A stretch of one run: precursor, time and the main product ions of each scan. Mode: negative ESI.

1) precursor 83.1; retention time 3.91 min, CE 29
peak_mz | Abundance
82.8 | 999

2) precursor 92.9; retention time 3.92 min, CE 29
peak_mz | Abundance
92.8 | 999
72.9 | 3
71.9 | 1

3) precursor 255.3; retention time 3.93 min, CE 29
peak_mz | Abundance
255.3 | 999
236.0 | 299
237.3 | 290
241.1 | 258
193.1 | 257
226.0 | 241
211.3 | 232
196.9 | 230
210.1 | 206
238.4 | 156

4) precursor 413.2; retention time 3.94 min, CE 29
peak_mz | Abundance
240.9 | 999
241.9 | 53

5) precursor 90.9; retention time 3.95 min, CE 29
peak_mz | Abundance
90.8 | 999
72.9 | 4

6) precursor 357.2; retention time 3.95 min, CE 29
peak_mz | Abundance
240.8 | 999
241.9 | 63
357.1 | 37
237.1 | 30

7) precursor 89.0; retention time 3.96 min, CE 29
peak_mz | Abundance
88.8 | 999
87.8 | 84

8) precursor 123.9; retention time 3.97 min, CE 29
peak_mz | Abundance
61.8 | 999
79.7 | 640
123.9 | 613
105.0 | 136
79.1 | 117
90.8 | 99
59.9 | 37

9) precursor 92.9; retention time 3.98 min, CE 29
peak_mz | Abundance
92.8 | 999
73.9 | 3
72.9 | 2
90.0 | 1

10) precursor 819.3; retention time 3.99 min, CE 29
peak_mz | Abundance
517.2 | 999
787.4 | 278
518.2 | 120
775.4 | 113
696.3 | 101
301.1 | 92
697.3 | 90
788.4 | 51
257.1 | 44
337.2 | 42

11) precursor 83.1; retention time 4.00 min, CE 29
peak_mz | Abundance
82.8 | 999

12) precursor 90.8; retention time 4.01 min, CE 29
peak_mz | Abundance
90.8 | 999
59.9 | 2

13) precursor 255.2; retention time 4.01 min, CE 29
peak_mz | Abundance
255.2 | 999
237.0 | 267
124.9 | 221
211.2 | 177
240.9 | 157
236.0 | 137
209.1 | 127
210.0 | 126
223.0 | 117
239.9 | 90

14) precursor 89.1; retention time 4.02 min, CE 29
peak_mz | Abundance
88.8 | 999
87.7 | 86

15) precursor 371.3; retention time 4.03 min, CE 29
peak_mz | Abundance
160.8 | 999
209.2 | 272
112.8 | 115
158.9 | 88
142.9 | 42

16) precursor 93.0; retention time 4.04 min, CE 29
peak_mz | Abundance
92.7 | 999
73.9 | 3
60.9 | 1
72.9 | 1

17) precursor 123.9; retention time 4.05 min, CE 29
peak_mz | Abundance
61.7 | 999
79.8 | 593
123.8 | 403
79.2 | 177
104.8 | 101
90.8 | 66
92.9 | 40
91.8 | 33
59.9 | 31

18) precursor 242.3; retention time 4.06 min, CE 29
peak_mz | Abundance
224.9 | 999
181.0 | 620
226.1 | 127
182.0 | 69

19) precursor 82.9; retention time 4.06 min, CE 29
peak_mz | Abundance
82.7 | 999

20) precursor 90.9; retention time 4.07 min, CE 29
peak_mz | Abundance
90.7 | 999
59.9 | 1
76.9 | 1

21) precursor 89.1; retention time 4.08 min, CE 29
peak_mz | Abundance
88.8 | 999
74.9 | 1

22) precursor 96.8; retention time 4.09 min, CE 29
peak_mz | Abundance
96.8 | 999
52.7 | 27

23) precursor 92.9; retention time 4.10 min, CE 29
peak_mz | Abundance
92.8 | 999
71.9 | 1

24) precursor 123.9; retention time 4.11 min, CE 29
peak_mz | Abundance
61.8 | 999
79.6 | 716
123.9 | 684
90.9 | 85
104.9 | 84
105.9 | 47
78.8 | 37
93.0 | 31

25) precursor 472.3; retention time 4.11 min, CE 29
peak_mz | Abundance
357.3 | 999
356.2 | 280
358.3 | 162
428.4 | 114
454.4 | 97
198.0 | 43
455.2 | 41
453.8 | 37

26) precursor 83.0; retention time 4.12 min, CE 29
peak_mz | Abundance
82.8 | 999
81.9 | 27

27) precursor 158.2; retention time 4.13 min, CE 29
peak_mz | Abundance
158.1 | 999
157.2 | 57

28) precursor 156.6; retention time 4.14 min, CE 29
peak_mz | Abundance
157.0 | 999
156.0 | 278

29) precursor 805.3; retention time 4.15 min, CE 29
peak_mz | Abundance
773.3 | 999
774.4 | 291
682.3 | 41

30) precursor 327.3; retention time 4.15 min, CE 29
peak_mz | Abundance
229.2 | 999
291.2 | 546
211.1 | 472
171.0 | 234
309.3 | 201
209.1 | 167
239.0 | 161
221.1 | 158
230.2 | 118
292.2 | 96

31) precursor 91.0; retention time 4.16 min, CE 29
peak_mz | Abundance
90.8 | 999
88.9 | 3
71.9 | 1

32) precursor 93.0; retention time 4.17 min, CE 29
peak_mz | Abundance
92.7 | 999

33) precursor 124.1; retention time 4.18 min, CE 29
peak_mz | Abundance
61.7 | 999
79.5 | 731
123.8 | 582
104.9 | 110
90.7 | 100
59.7 | 47
103.9 | 34

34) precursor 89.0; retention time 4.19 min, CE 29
peak_mz | Abundance
88.7 | 999
87.7 | 90

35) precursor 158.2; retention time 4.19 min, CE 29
peak_mz | Abundance
158.0 | 999
157.1 | 145

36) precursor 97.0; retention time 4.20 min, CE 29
peak_mz | Abundance
96.9 | 999
52.7 | 35

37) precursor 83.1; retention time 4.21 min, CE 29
peak_mz | Abundance
82.7 | 999
81.8 | 19

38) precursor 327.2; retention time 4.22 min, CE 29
peak_mz | Abundance
171.0 | 999
291.2 | 321
309.2 | 305
229.1 | 211
201.1 | 143
239.1 | 113
211.1 | 93
172.1 | 91
292.2 | 68
310.2 | 62

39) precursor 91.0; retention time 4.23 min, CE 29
peak_mz | Abundance
90.7 | 999
89.9 | 145

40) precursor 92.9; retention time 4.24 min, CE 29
peak_mz | Abundance
92.8 | 999
91.7 | 39

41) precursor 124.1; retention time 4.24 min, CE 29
peak_mz | Abundance
61.8 | 999
123.8 | 498
79.8 | 458
79.1 | 118
104.9 | 73
90.8 | 71

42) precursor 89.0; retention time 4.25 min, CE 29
peak_mz | Abundance
88.7 | 999
87.8 | 86

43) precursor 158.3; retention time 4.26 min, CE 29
peak_mz | Abundance
158.0 | 999
157.0 | 142

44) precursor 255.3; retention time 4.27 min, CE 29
peak_mz | Abundance
255.4 | 999
211.0 | 679
237.1 | 290
193.2 | 197
209.4 | 195
241.1 | 178
210.2 | 144
236.2 | 138
171.0 | 123
228.3 | 107

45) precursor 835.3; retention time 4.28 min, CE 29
peak_mz | Abundance
803.4 | 999
804.5 | 266
771.4 | 234
712.3 | 123
801.4 | 96
772.5 | 57

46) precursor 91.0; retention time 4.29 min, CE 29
peak_mz | Abundance
90.9 | 999
89.3 | 14

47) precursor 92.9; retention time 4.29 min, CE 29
peak_mz | Abundance
92.8 | 999
62.0 | 1

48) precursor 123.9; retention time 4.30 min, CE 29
peak_mz | Abundance
61.8 | 999
123.8 | 569
79.9 | 357
79.2 | 173
104.7 | 140
90.8 | 95
59.7 | 42

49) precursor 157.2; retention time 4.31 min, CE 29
peak_mz | Abundance
157.4 | 999
113.0 | 12
139.0 | 5
125.9 | 2
111.0 | 2
124.9 | 2
112.0 | 2
113.9 | 1
92.0 | 1
100.9 | 1

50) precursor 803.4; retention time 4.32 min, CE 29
peak_mz | Abundance
771.5 | 999
772.4 | 442
727.5 | 103
728.5 | 39

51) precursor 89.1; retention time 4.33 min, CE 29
peak_mz | Abundance
88.7 | 999

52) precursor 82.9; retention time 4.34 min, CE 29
peak_mz | Abundance
82.8 | 999

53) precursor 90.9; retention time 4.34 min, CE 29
peak_mz | Abundance
90.7 | 999
89.0 | 10
77.0 | 2

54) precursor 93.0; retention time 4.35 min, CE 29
peak_mz | Abundance
92.8 | 999
91.9 | 48

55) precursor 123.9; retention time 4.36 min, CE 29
peak_mz | Abundance
61.7 | 999
79.6 | 910
123.8 | 829
90.8 | 171
105.0 | 116
103.7 | 72
91.9 | 42

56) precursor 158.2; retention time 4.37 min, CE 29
peak_mz | Abundance
158.1 | 999
157.3 | 256

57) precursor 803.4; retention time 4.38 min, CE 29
peak_mz | Abundance
771.4 | 999
772.5 | 346
727.3 | 47

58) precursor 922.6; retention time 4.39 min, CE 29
peak_mz | Abundance
891.3 | 999
891.9 | 588
825.3 | 508
890.1 | 473
909.4 | 361
634.2 | 305
747.3 | 239
803.5 | 238
819.8 | 234
766.1 | 219

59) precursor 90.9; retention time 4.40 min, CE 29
peak_mz | Abundance
90.7 | 999
58.9 | 3
73.0 | 2

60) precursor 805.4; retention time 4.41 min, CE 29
peak_mz | Abundance
771.6 | 999
772.4 | 450
773.4 | 118

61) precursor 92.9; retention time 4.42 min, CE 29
peak_mz | Abundance
92.7 | 999
72.9 | 5
60.9 | 1
60.0 | 1
61.9 | 1

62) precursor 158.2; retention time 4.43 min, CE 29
peak_mz | Abundance
158.1 | 999
157.1 | 210

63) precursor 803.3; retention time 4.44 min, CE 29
peak_mz | Abundance
771.4 | 999
772.3 | 64

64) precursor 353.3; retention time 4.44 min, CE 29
peak_mz | Abundance
309.2 | 999
125.0 | 874
195.0 | 647
136.8 | 167
310.3 | 145
221.1 | 101
335.3 | 101
239.0 | 84
194.3 | 77
291.2 | 73

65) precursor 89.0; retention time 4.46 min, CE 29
peak_mz | Abundance
88.8 | 999
87.8 | 94

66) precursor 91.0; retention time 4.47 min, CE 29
peak_mz | Abundance
90.8 | 999
89.0 | 7
72.0 | 1

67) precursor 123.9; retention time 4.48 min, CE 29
peak_mz | Abundance
61.8 | 999
123.8 | 602
79.9 | 518
79.2 | 194
90.9 | 123
104.8 | 120
59.7 | 75

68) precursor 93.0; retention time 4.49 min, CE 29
peak_mz | Abundance
92.8 | 999
78.9 | 1

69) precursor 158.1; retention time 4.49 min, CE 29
peak_mz | Abundance
158.0 | 999
113.0 | 5

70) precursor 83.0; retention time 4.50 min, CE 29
peak_mz | Abundance
82.7 | 999

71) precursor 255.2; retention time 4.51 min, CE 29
peak_mz | Abundance
255.1 | 999
237.1 | 306
210.0 | 208
238.1 | 201
211.1 | 196
242.0 | 128
208.9 | 98
222.7 | 68
127.0 | 67
196.9 | 63

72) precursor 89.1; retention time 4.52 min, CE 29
peak_mz | Abundance
88.7 | 999
88.0 | 119

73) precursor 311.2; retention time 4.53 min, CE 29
peak_mz | Abundance
293.2 | 999
267.2 | 793
294.3 | 157
268.2 | 129

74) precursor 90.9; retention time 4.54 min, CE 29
peak_mz | Abundance
90.9 | 999
89.0 | 13

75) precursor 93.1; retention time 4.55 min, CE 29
peak_mz | Abundance
92.8 | 999
60.9 | 3

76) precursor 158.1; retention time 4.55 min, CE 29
peak_mz | Abundance
158.0 | 999
139.1 | 7

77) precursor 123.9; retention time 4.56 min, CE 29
peak_mz | Abundance
61.7 | 999
79.6 | 929
123.9 | 816
90.8 | 182
59.8 | 55
105.0 | 43
104.2 | 33

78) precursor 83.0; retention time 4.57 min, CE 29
peak_mz | Abundance
82.6 | 999

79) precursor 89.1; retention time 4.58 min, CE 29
peak_mz | Abundance
88.7 | 999
70.9 | 1

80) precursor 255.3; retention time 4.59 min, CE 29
peak_mz | Abundance
255.4 | 999
211.0 | 652
237.2 | 542
240.6 | 312
241.9 | 263
209.8 | 242
208.8 | 176
212.1 | 172
221.8 | 159
193.3 | 122

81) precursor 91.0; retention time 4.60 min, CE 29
peak_mz | Abundance
90.9 | 999
89.9 | 117

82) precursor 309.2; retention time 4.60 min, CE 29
peak_mz | Abundance
291.1 | 999
171.0 | 81

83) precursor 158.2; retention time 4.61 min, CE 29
peak_mz | Abundance
158.1 | 999
114.8 | 16
138.8 | 6
113.0 | 6
111.9 | 5

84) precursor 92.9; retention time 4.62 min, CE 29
peak_mz | Abundance
92.7 | 999
61.9 | 1

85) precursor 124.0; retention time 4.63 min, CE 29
peak_mz | Abundance
61.8 | 999
79.7 | 850
123.8 | 730
90.8 | 175
104.8 | 149
59.8 | 52
92.9 | 33

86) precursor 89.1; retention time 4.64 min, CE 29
peak_mz | Abundance
88.7 | 999
70.9 | 4

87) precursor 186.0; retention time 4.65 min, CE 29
peak_mz | Abundance
166.9 | 999
168.0 | 387
123.8 | 353
148.0 | 319
166.0 | 292
140.8 | 285
147.0 | 250
124.8 | 195
92.0 | 192
146.0 | 186

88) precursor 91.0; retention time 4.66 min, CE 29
peak_mz | Abundance
90.8 | 999
88.9 | 9
70.9 | 5
60.0 | 2
76.0 | 1

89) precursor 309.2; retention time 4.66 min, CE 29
peak_mz | Abundance
291.2 | 999
211.1 | 145

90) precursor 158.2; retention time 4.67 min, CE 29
peak_mz | Abundance
158.0 | 999
112.9 | 9
114.9 | 9
139.0 | 5

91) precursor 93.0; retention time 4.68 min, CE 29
peak_mz | Abundance
92.7 | 999

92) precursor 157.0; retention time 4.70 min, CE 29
peak_mz | Abundance
156.9 | 999
112.9 | 13
138.9 | 5

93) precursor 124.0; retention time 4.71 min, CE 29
peak_mz | Abundance
61.7 | 999
123.8 | 832
79.6 | 585
105.0 | 189
90.7 | 150
103.9 | 142
59.8 | 65
106.1 | 52

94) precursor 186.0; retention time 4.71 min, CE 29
peak_mz | Abundance
140.9 | 999
167.0 | 641
168.0 | 351
146.9 | 289
148.0 | 280
165.9 | 269
123.9 | 199
92.9 | 187
124.8 | 140
90.9 | 136

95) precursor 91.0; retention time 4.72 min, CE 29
peak_mz | Abundance
90.8 | 999
89.7 | 110

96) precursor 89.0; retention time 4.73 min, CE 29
peak_mz | Abundance
88.7 | 999
70.9 | 2

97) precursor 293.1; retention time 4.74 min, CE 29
peak_mz | Abundance
236.0 | 999
221.1 | 363

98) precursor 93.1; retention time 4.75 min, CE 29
peak_mz | Abundance
92.8 | 999
74.0 | 4
72.9 | 2

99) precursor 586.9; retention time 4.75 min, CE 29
peak_mz | Abundance
293.1 | 999
236.1 | 354
221.2 | 188

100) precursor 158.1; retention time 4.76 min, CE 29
peak_mz | Abundance
158.1 | 999
114.9 | 13
112.8 | 11
139.0 | 7
141.0 | 6

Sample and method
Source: Nicotiana tabacum
Material: leaf
Method: LC-MS negative ion mode, Thermo LTQ
Strain: White Burley
Study: M-CMV infected Nicotiana tabacum
